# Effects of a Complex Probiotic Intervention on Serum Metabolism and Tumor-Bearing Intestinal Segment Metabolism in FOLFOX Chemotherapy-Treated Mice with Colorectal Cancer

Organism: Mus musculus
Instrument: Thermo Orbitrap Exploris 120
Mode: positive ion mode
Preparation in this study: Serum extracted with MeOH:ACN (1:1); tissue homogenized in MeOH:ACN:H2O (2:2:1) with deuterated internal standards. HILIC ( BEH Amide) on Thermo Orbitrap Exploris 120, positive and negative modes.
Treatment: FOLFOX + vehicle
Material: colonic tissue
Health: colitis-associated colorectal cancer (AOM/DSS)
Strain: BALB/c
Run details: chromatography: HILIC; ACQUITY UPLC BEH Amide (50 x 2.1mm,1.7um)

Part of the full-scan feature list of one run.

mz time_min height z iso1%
262.977 3.27 3.0e5 1 17
146.980 3.27 2.7e5 - -
140.118 3.27 2.6e5 - -
198.124 3.27 1.9e5 - -
74.060 3.27 1.5e5 - -
128.082 3.27 1.1e5 - -
224.892 3.27 9.9e4 - -
196.878 3.27 9.8e4 - -
123.941 3.28 3.6e5 - -
152.070 3.28 3.5e5 - -
122.081 3.28 3.3e5 - -
292.175 3.28 3.0e5 - -
182.092 3.28 2.8e5 - -
136.062 3.28 2.0e5 - -
200.894 3.28 1.9e5 - -
88.076 3.28 1.8e5 - -
258.145 3.28 1.3e5 - -
120.081 3.28 1.2e5 - -
126.055 3.28 1.2e5 - -
117.066 3.28 1.1e5 - -
226.180 3.28 1.0e5 - -
327.202 3.28 9.8e4 - -
112.062 3.28 9.2e4 - -
89.107 3.29 1.0e6 - -
78.956 3.29 7.2e5 - -
128.070 3.29 5.5e5 - -
148.097 3.29 5.3e5 - -
317.193 3.29 5.1e5 - -
157.083 3.29 5.0e5 - -
132.065 3.29 4.8e5 - -
142.134 3.29 3.6e5 - -
203.150 3.29 3.5e5 - -
288.203 3.29 3.2e5 - -
276.166 3.29 2.9e5 - -
213.123 3.29 2.7e5 - -
266.865 3.29 2.6e5 - -
165.065 3.29 2.3e5 - -
156.077 3.29 2.3e5 - -
190.097 3.29 2.2e5 - -
163.050 3.29 2.0e5 - -
180.978 3.29 1.9e5 - -
216.134 3.29 1.7e5 - -
114.055 3.29 1.7e5 - -
163.933 3.29 1.3e5 - -
228.195 3.29 1.2e5 - -
103.050 3.29 1.2e5 - -
310.176 3.29 1.2e5 - -
100.112 3.29 1.1e5 - -
103.123 3.29 9.9e4 - -
91.058 3.30 5.5e5 - -
184.920 3.30 5.0e5 - -
232.165 3.30 3.9e5 - -
203.139 3.30 2.6e5 - -
216.022 3.30 2.6e5 - -
173.071 3.30 2.4e5 - -
189.970 3.30 2.0e5 - -
164.930 3.30 1.8e5 - -
146.925 3.30 1.2e5 - -
357.224 3.30 1.1e5 - -
331.209 3.30 1.1e5 - -
186.123 3.30 9.2e4 - -
250.891 3.32 8.4e5 - -
290.884 3.32 8.0e5 - -
345.947 3.32 7.5e5 - -
387.235 3.32 4.9e5 - -
279.975 3.32 4.9e5 - -
356.855 3.32 4.4e5 - -
321.986 3.32 3.9e5 - -
332.894 3.32 3.8e5 - -
385.940 3.32 3.7e5 - -
451.911 3.32 3.5e5 - -
266.923 3.32 2.7e5 - -
438.859 3.32 2.2e5 - -
372.887 3.32 1.5e5 - -
334.874 3.32 1.2e5 - -
329.007 3.33 4.8e5 - -
344.984 3.33 2.9e5 - -
215.139 3.33 2.0e5 - -
224.128 3.33 1.1e5 - -
369.084 3.34 6.6e5 - -
340.046 3.34 6.2e5 - -
462.878 3.34 5.8e5 - -
555.933 3.34 4.4e5 - -
134.018 3.34 4.2e5 - -
380.899 3.34 3.6e5 - -
170.032 3.34 3.6e5 - -
252.928 3.34 3.2e5 - -
411.010 3.34 3.1e5 - -
551.975 3.34 2.9e5 - -
531.972 3.34 2.9e5 - -
953.861 3.34 2.5e5 - -
202.969 3.34 2.4e5 - -
566.888 3.34 2.2e5 - -
301.010 3.34 2.2e5 - -
586.890 3.34 2.2e5 - -
426.987 3.34 2.1e5 - -
615.955 3.34 2.1e5 - -
1015.862 3.34 2.0e5 - -
783.918 3.34 2.0e5 - -
538.968 3.34 1.9e5 - -
845.919 3.34 1.8e5 - -
1037.843 3.34 1.8e5 - -
577.915 3.34 1.6e5 - -
308.933 3.34 1.5e5 - -
805.904 3.34 1.4e5 - -
357.916 3.34 1.2e5 - -
242.961 3.34 1.2e5 - -
434.971 3.34 1.1e5 - -
815.335 3.34 1.0e5 - -
222.005 3.34 9.3e4 - -
364.008 3.35 1.5e6 - -
329.092 3.35 1.5e6 - -
298.036 3.35 1.4e6 - -
258.043 3.35 1.4e6 - -
547.266 3.35 1.2e6 - -
449.969 3.35 1.1e6 - -
433.004 3.35 9.9e5 - -
210.956 3.35 9.8e5 - -
493.933 3.35 8.3e5 - -
511.969 3.35 8.2e5 - -
595.952 3.35 8.0e5 1 17
427.962 3.35 7.9e5 - -
464.882 3.35 7.8e5 - -
438.179 3.35 7.3e5 - -
471.951 3.35 7.1e5 - -
533.951 3.35 6.7e5 - -
469.972 3.35 6.3e5 - -
404.001 3.35 6.2e5 - -
504.888 3.35 6.1e5 - -
701.916 3.35 5.7e5 - -
414.955 3.35 5.5e5 - -
462.903 3.35 5.4e5 - -
573.971 3.35 5.4e5 - -
456.966 3.35 5.2e5 - -
365.987 3.35 5.1e5 - -
617.934 3.35 4.8e5 - -
484.885 3.35 4.8e5 - -
435.056 3.35 4.5e5 - -
785.898 3.35 4.4e5 - -
158.030 3.35 4.4e5 - -
763.917 3.35 4.3e5 1 23
486.839 3.35 4.3e5 - -
376.942 3.35 3.9e5 - -
869.880 3.35 3.5e5 - -
509.964 3.35 3.3e5 - -
847.899 3.35 3.2e5 - -
144.985 3.35 3.2e5 - -
639.916 3.35 3.1e5 - -
520.919 3.35 3.0e5 - -
575.936 3.35 3.0e5 - -
723.898 3.35 3.0e5 - -
496.958 3.35 3.0e5 - -
275.160 3.35 3.0e5 - -
198.022 3.35 3.0e5 - -
533.925 3.35 2.8e5 - -
931.882 3.35 2.7e5 - -
446.011 3.35 2.6e5 - -
460.924 3.35 2.5e5 - -
562.930 3.35 2.4e5 - -
87.080 3.35 2.4e5 - -
366.982 3.35 2.3e5 - -
593.972 3.35 2.3e5 - -
447.990 3.35 2.2e5 - -
427.987 3.35 2.2e5 - -
72.056 3.35 2.1e5 - -
294.939 3.35 2.1e5 - -
553.954 3.35 1.9e5 - -
661.898 3.35 1.9e5 - -
888.325 3.35 1.8e5 - -
793.353 3.35 1.8e5 - -
522.924 3.35 1.8e5 - -
177.037 3.35 1.7e5 - -
699.936 3.35 1.7e5 - -
807.878 3.35 1.6e5 - -
358.918 3.35 1.6e5 - -
564.908 3.35 1.5e5 - -
472.947 3.35 1.5e5 - -
406.974 3.35 1.5e5 - -
378.921 3.35 1.5e5 - -
267.107 3.35 1.4e5 - -
529.992 3.35 1.4e5 - -
423.888 3.35 1.4e5 - -
626.910 3.35 1.3e5 - -
458.945 3.35 1.3e5 - -
120.966 3.35 1.3e5 - -
710.891 3.35 1.3e5 - -
305.157 3.35 1.2e5 - -
520.944 3.35 1.2e5 - -
721.921 3.35 1.1e5 - -
337.971 3.35 1.1e5 - -
659.922 3.35 1.0e5 - -
867.900 3.35 9.9e4 - -
318.900 3.36 1.4e6 - -
132.085 3.36 1.4e6 - -
570.847 3.36 1.1e6 - -
679.934 3.36 6.4e5 - -
296.918 3.36 4.5e5 - -
208.938 3.36 3.1e5 - -
694.847 3.36 3.0e5 - -
146.019 3.36 2.7e5 - -
741.934 3.36 2.7e5 - -
610.865 3.36 2.6e5 - -
1099.843 3.36 1.9e5 - -
599.898 3.36 1.1e5 - -
891.862 3.36 9.0e4 - -
424.864 3.37 1.5e6 - -
526.883 3.37 8.3e5 - -
632.847 3.37 8.2e5 - -
716.830 3.37 7.0e5 - -
778.828 3.37 2.0e5 - -
106.971 3.37 1.9e5 - -
712.871 3.37 1.5e5 - -
144.048 3.37 1.3e5 - -
132.118 3.38 4.6e5 - -
198.069 3.38 3.6e5 - -
822.792 3.38 3.4e5 - -
317.924 3.38 2.8e5 - -
674.832 3.38 2.2e5 - -
544.906 3.38 2.1e5 - -
636.792 3.38 1.8e5 - -
926.779 3.38 1.6e5 - -
330.009 3.38 1.2e5 - -
446.846 3.39 1.5e6 - -
486.864 3.39 1.5e6 - -
400.903 3.39 1.1e6 - -
548.864 3.39 9.3e5 - -
438.916 3.39 8.6e5 - -
676.812 3.39 7.8e5 1 21
480.927 3.39 7.5e5 - -
508.846 3.39 7.0e5 - -
546.885 3.39 5.8e5 - -
800.810 3.39 5.4e5 - -
524.904 3.39 5.3e5 - -
698.794 3.39 5.0e5 - -
630.868 3.39 4.6e5 1 29
530.828 3.39 4.3e5 - -
358.892 3.39 3.5e5 - -
247.140 3.39 3.1e5 - -
552.810 3.39 3.1e5 - -
798.832 3.39 2.9e5 1 39
590.850 3.39 2.8e5 - -
85.028 3.39 2.7e5 - -
882.814 3.39 2.6e5 1 43
544.880 3.39 2.6e5 - -
734.853 3.39 2.2e5 - -
396.848 3.39 2.2e5 - -
648.891 3.39 2.0e5 - -
507.863 3.39 2.0e5 - -
758.814 3.39 2.0e5 - -
1136.739 3.39 1.9e5 - -
736.831 3.39 1.9e5 - -
966.796 3.39 1.9e5 - -
612.831 3.39 1.9e5 - -
668.895 3.39 1.8e5 - -
904.795 3.39 1.7e5 - -
1134.760 3.39 1.7e5 - -
878.855 3.39 1.7e5 - -
608.886 3.39 1.6e5 - -
509.842 3.39 1.6e5 - -
273.167 3.39 1.5e5 - -
549.861 3.39 1.5e5 - -
418.856 3.39 1.3e5 - -
417.929 3.39 1.2e5 - -
954.680 3.39 1.1e5 - -
118.061 3.40 1.5e6 - -
102.091 3.40 1.1e6 - -
654.829 3.40 1.1e6 1 15
592.829 3.40 6.7e5 1 25
528.849 3.40 5.3e5 - -
738.811 3.40 4.9e5 - -
247.004 3.40 4.7e5 - -
652.849 3.40 4.2e5 1 26
884.794 3.40 4.1e5 1 56
906.774 3.40 3.9e5 - -
968.776 3.40 3.9e5 - -
335.926 3.40 3.9e5 - -
506.867 3.40 3.6e5 - -
568.867 3.40 3.5e5 - -
760.793 3.40 3.4e5 - -
990.755 3.40 3.2e5 - -
614.810 3.40 3.2e5 - -
1052.757 3.40 3.2e5 - -
782.774 3.40 3.1e5 - -
628.888 3.40 2.8e5 - -
796.851 3.40 2.4e5 - -
650.871 3.40 2.4e5 - -
692.866 3.40 2.0e5 - -
634.813 3.40 1.9e5 - -
804.757 3.40 1.8e5 - -
482.906 3.40 1.7e5 - -
493.013 3.40 1.6e5 - -
399.927 3.40 1.6e5 - -
482.404 3.40 1.5e5 - -
780.799 3.40 1.5e5 - -
377.937 3.40 1.5e5 - -
318.925 3.40 1.4e5 - -
648.820 3.40 1.3e5 - -
1050.778 3.40 1.3e5 - -
658.774 3.40 1.3e5 - -
732.873 3.40 1.1e5 - -
928.755 3.40 1.1e5 - -
571.844 3.41 2.8e5 - -
717.826 3.41 2.4e5 - -
568.842 3.41 2.4e5 - -
633.845 3.41 2.3e5 - -
672.851 3.41 2.1e5 - -
714.849 3.41 2.1e5 - -
588.870 3.41 2.0e5 - -
527.880 3.41 2.0e5 - -
465.852 3.41 1.9e5 - -
823.790 3.41 1.7e5 - -
880.834 3.41 1.7e5 - -
526.431 3.41 1.4e5 - -
259.249 3.41 1.2e5 - -
540.447 3.41 1.1e5 - -
319.895 3.43 1.3e6 - -
425.859 3.43 4.9e5 - -
203.139 3.43 3.6e5 - -
441.891 3.43 3.0e5 - -
246.156 3.43 2.8e5 - -
483.901 3.43 2.0e5 - -
302.974 3.43 1.8e5 - -
359.888 3.44 5.9e5 - -
401.898 3.44 3.5e5 - -
210.133 3.44 3.0e5 - -
487.860 3.44 2.4e5 - -
403.877 3.44 2.1e5 - -
531.825 3.44 1.4e5 - -
230.124 3.45 4.9e5 - -
153.063 3.45 1.0e5 - -
375.957 3.45 1.0e5 - -
250.177 3.45 9.5e4 - -
180.102 3.45 9.1e4 - -
144.102 3.46 1.3e6 - -
205.118 3.46 1.4e5 - -
129.066 3.47 1.0e6 - -
127.123 3.47 5.0e5 - -
75.055 3.47 4.3e5 - -
173.103 3.47 3.4e5 - -
331.931 3.47 2.7e5 - -
347.963 3.47 2.0e5 - -
125.082 3.47 1.8e5 - -
160.097 3.47 1.8e5 - -
307.970 3.47 1.7e5 - -
371.924 3.47 1.5e5 - -
248.149 3.47 1.4e5 - -
109.076 3.47 1.3e5 - -
85.076 3.47 1.2e5 - -
98.071 3.47 1.2e5 - -
74.071 3.47 1.2e5 - -
437.895 3.47 1.2e5 - -
137.071 3.47 1.1e5 - -
413.934 3.47 1.1e5 - -
120.048 3.47 1.0e5 - -
115.123 3.47 9.6e4 - -
127.106 3.47 9.1e4 - -
84.081 3.48 3.8e5 - -
127.098 3.48 1.9e5 - -
246.119 3.48 1.9e5 - -
128.143 3.48 9.8e4 - -
246.032 3.48 9.4e4 - -
288.202 3.48 9.2e4 - -
99.055 3.49 9.5e5 - -
253.923 3.49 4.0e5 - -
295.934 3.49 3.4e5 - -
332.192 3.49 2.9e5 - -
190.143 3.49 2.0e5 - -
147.959 3.49 1.7e5 - -
213.931 3.49 1.5e5 - -
129.138 3.49 1.3e5 - -
121.079 3.50 1.5e6 - -
244.129 3.50 1.4e6 1 10
159.168 3.50 6.7e5 - -
76.039 3.50 1.4e5 - -
199.119 3.50 1.3e5 - -
145.133 3.50 1.3e5 - -
351.996 3.50 1.2e5 - -
72.044 3.50 1.2e5 - -
142.134 3.52 8.7e5 1 8
166.053 3.52 5.0e5 - -
256.094 3.52 2.3e5 - -
384.150 3.52 2.0e5 - -
190.097 3.52 1.3e5 - -
270.156 3.52 1.0e5 - -
350.937 3.52 1.0e5 - -
102.066 3.53 4.3e5 1 15
288.166 3.53 2.2e5 - -
206.048 3.53 2.1e5 - -
212.974 3.53 1.9e5 - -
335.869 3.53 1.8e5 - -
265.960 3.53 1.7e5 - -
190.992 3.53 1.6e5 - -
217.991 3.53 1.1e5 - -
88.087 3.53 9.6e4 - -
120.011 3.54 8.4e5 - -
230.113 3.54 7.4e5 - -
149.042 3.54 5.3e5 - -
88.021 3.54 4.7e5 - -
246.108 3.54 3.8e5 - -
229.962 3.54 2.7e5 - -
